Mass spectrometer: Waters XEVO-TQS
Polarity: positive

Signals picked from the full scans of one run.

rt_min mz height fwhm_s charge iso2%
8.38 161.625 1.0e7 47 - -
8.38 577.466 8.5e6 18 - -
8.38 139.927 8.4e6 15 - -
8.40 753.864 1.2e7 139 - -
8.40 252.704 9.5e6 13 - -
8.40 798.284 8.6e6 55 - -
8.40 180.570 8.0e6 4 - -
8.41 139.991 9.8e6 22 - -
8.43 577.530 1.2e7 88 - -
8.43 445.552 9.2e6 11 - -
8.43 252.640 7.8e6 28 - -
8.47 665.601 1.2e7 98 - -
8.47 709.509 8.7e6 19 - -
8.48 797.708 9.2e6 10 - -
8.48 250.976 7.7e6 8 - -
8.50 446.128 1.3e7 113 - -
8.50 754.120 1.2e7 139 - -
8.50 534.455 9.8e6 37 - -
8.50 754.376 9.3e6 60 - -
8.50 584.187 8.3e6 22 - -
8.52 578.490 9.5e6 50 - -
8.54 534.391 1.1e7 103 - -
8.54 326.438 1.0e7 22 - -
8.54 798.348 8.1e6 37 - -
8.55 446.320 1.0e7 50 - -
8.57 325.862 9.8e6 14 - -
8.57 120.918 7.7e6 11 - -
8.57 180.570 7.6e6 11 - -
8.59 710.469 9.2e6 20 - -
8.59 181.211 7.5e6 8 - -
8.61 710.341 1.1e7 98 - -
8.61 250.592 1.1e7 31 - -
8.61 622.526 9.5e6 25 - -
8.61 144.792 8.4e6 10 - -
8.63 161.561 1.1e7 26 - -
8.63 252.960 6.9e6 6 - -
8.66 665.537 1.1e7 53 - -
8.66 609.597 8.9e6 8 - -
8.66 686.019 8.5e6 8 - -
8.68 621.502 1.1e7 40 - -
8.68 446.384 9.3e6 10 - -
8.68 252.704 7.7e6 6 - -
8.70 609.917 8.8e6 8 - -
8.70 240.479 8.2e6 6 - -
8.71 145.048 7.1e6 6 - -
8.71 252.512 6.6e6 11 - -
8.73 252.576 8.1e6 11 - -
8.75 533.495 1.0e7 36 - -
8.75 445.552 8.3e6 18 - -
8.77 797.900 9.5e6 43 - -
8.77 754.440 9.2e6 20 - -
8.78 401.644 9.0e6 25 - -
8.80 358.121 7.0e6 8 - -
8.84 250.528 8.1e6 17 - -
8.85 666.433 1.0e7 59 - -
8.85 120.854 7.8e6 5 - -
8.87 178.458 1.2e7 42 - -
8.89 181.082 1.1e7 31 - -
8.89 753.544 8.3e6 41 - -
8.89 149.528 7.9e6 8 - -
8.89 666.497 7.4e6 5 - -
8.91 578.426 1.2e7 93 - -
8.91 181.146 1.0e7 29 - -
8.91 797.836 9.3e6 48 - -
8.93 798.156 1.0e7 78 - -
8.93 584.251 9.8e6 6 - -
8.93 797.708 9.2e6 29 - -
8.94 180.762 9.4e6 55 - -
8.96 252.704 7.3e6 4 - -
8.98 489.587 1.2e7 126 - -
8.98 709.573 1.2e7 90 - -
8.98 445.616 1.1e7 53 - -
8.98 750.216 8.9e6 19 - -
8.98 161.561 8.8e6 16 - -
8.98 252.768 8.3e6 16 - -
9.00 144.920 8.8e6 16 - -
9.00 252.896 7.7e6 15 - -
9.01 753.672 1.3e7 96 - -
9.01 250.976 8.8e6 22 - -
9.03 149.592 1.1e7 66 - -
9.03 334.631 8.6e6 20 - -
9.05 752.072 9.1e6 14 - -
9.05 250.720 8.8e6 15 - -
9.08 666.369 1.1e7 57 - -
9.12 250.784 1.0e7 15 - -
9.15 445.872 1.3e7 134 - -
9.17 325.990 1.1e7 50 - -
9.17 325.862 1.1e7 6 - -
9.19 326.246 1.2e7 23 - -
9.19 326.054 1.1e7 21 - -
9.26 387.691 1.2e7 23 - -
9.28 326.118 1.2e7 39 - -
9.77 402.028 1.3e7 8 - -
9.79 687.427 1.2e7 11 - -
9.81 267.681 1.1e7 6 - -
9.82 687.555 1.1e7 8 - -
9.88 761.353 1.2e7 6 - -
9.97 687.619 1.2e7 14 - -
9.98 757.129 1.2e7 12 - -
10.25 613.053 1.3e7 6 - -
10.65 487.731 1.3e7 4 - -
10.81 537.655 1.3e7 12 - -
10.85 761.033 1.2e7 14 - -
10.88 325.734 1.2e7 14 - -
10.90 750.472 1.3e7 12 - -
10.99 750.408 1.3e7 6 - -
11.04 537.911 1.2e7 10 - -
11.11 537.527 1.2e7 30 - -
11.20 612.989 1.2e7 12 - -
11.20 537.399 1.1e7 7 - -
11.27 537.463 1.1e7 13 - -
11.43 362.665 1.2e7 12 - -
11.50 460.017 1.2e7 67 - -
11.50 569.914 1.2e7 21 - -
11.55 831.247 1.2e7 7 - -
11.55 537.719 1.1e7 15 - -
11.62 537.399 1.2e7 12 - -
11.64 537.591 1.2e7 32 - -
11.69 537.271 1.2e7 7 - -
11.85 487.795 1.2e7 13 - -
11.85 831.247 1.1e7 8 - -
11.89 90.771 1.2e7 11 - -
11.96 537.399 1.1e7 10 - -
12.06 760.585 1.2e7 8 - -
12.14 487.795 1.2e7 8 - -
12.15 833.999 1.2e7 11 - -
12.19 268.449 1.2e7 15 - -
12.19 612.413 1.2e7 11 - -
12.19 760.393 1.2e7 14 - -
12.19 751.048 1.1e7 24 - -
12.26 401.708 1.2e7 8 - -
12.28 612.669 1.1e7 8 - -
12.31 612.541 1.1e7 11 - -
12.45 750.472 1.2e7 14 - -
12.49 612.477 1.1e7 8 - -
12.54 90.899 1.2e7 11 - -
12.54 334.759 1.1e7 13 - -
12.56 460.401 1.2e7 15 - -
12.61 750.984 1.2e7 10 - -
12.65 834.127 1.2e7 18 - -
12.74 401.772 1.2e7 7 - -
12.77 90.771 1.2e7 11 - -
12.77 760.905 1.1e7 22 - -
12.86 90.835 1.1e7 17 - -
12.89 750.792 1.2e7 33 - -
12.93 750.984 1.1e7 8 - -
13.11 536.823 1.2e7 8 - -
13.11 536.567 1.1e7 6 - -
13.18 487.795 1.2e7 8 - -
13.19 761.033 1.2e7 8 - -
13.19 750.600 1.1e7 6 - -
13.21 90.963 1.2e7 11 - -
13.25 401.708 1.1e7 7 - -
13.26 91.155 1.2e7 12 - -
13.26 760.521 1.2e7 26 - -
13.28 760.905 1.2e7 21 - -
13.30 760.969 1.2e7 5 - -
13.33 750.856 1.2e7 16 - -
13.35 335.143 1.1e7 16 - -
13.37 569.850 1.2e7 18 - -
13.46 460.465 1.1e7 7 - -
13.49 401.708 1.2e7 14 - -
13.56 612.285 1.2e7 20 - -
13.56 687.043 1.1e7 11 - -
13.58 334.759 1.2e7 6 - -
13.62 181.211 1.2e7 7 - -
13.62 326.566 1.1e7 6 - -
13.63 487.795 1.2e7 14 - -
13.74 760.521 1.2e7 18 - -
13.74 536.247 1.2e7 14 - -
13.74 460.465 1.2e7 10 - -
13.74 335.143 1.1e7 8 - -
13.76 536.183 1.2e7 28 - -
13.76 91.155 1.1e7 10 - -
13.86 181.211 1.2e7 20 - -
13.86 612.285 1.1e7 6 - -
13.86 305.701 1.0e7 15 - -
13.90 609.213 1.2e7 12 - -
13.97 91.027 1.3e7 23 - -
13.99 387.627 1.2e7 31 - -
13.99 760.905 1.2e7 44 - -
14.06 90.835 1.2e7 13 - -
14.08 91.155 1.1e7 20 - -
14.09 401.708 1.2e7 14 - -
14.09 460.465 1.1e7 8 - -
14.11 402.476 1.0e7 7 - -
14.15 335.207 1.1e7 13 - -
14.22 569.850 1.1e7 28 - -
14.27 487.795 1.1e7 5 - -
14.30 335.143 1.1e7 12 - -
14.32 388.587 1.1e7 10 - -
14.34 536.183 1.2e7 12 - -
14.34 609.213 1.2e7 12 - -
14.39 760.969 1.2e7 21 - -
14.41 91.091 1.2e7 5 - -
14.52 760.905 1.2e7 15 - -
14.55 834.127 1.2e7 18 - -
14.55 326.566 1.1e7 7 - -
14.57 91.155 1.2e7 17 - -
14.62 401.708 1.2e7 12 - -
14.62 834.255 1.1e7 15 - -
14.68 687.043 1.0e7 6 - -
14.69 335.079 1.2e7 15 - -
14.69 542.263 1.0e7 6 - -
14.71 90.835 1.1e7 8 - -
14.82 760.905 1.2e7 6 - -
14.83 305.701 1.1e7 11 - -
14.85 569.850 1.1e7 16 - -
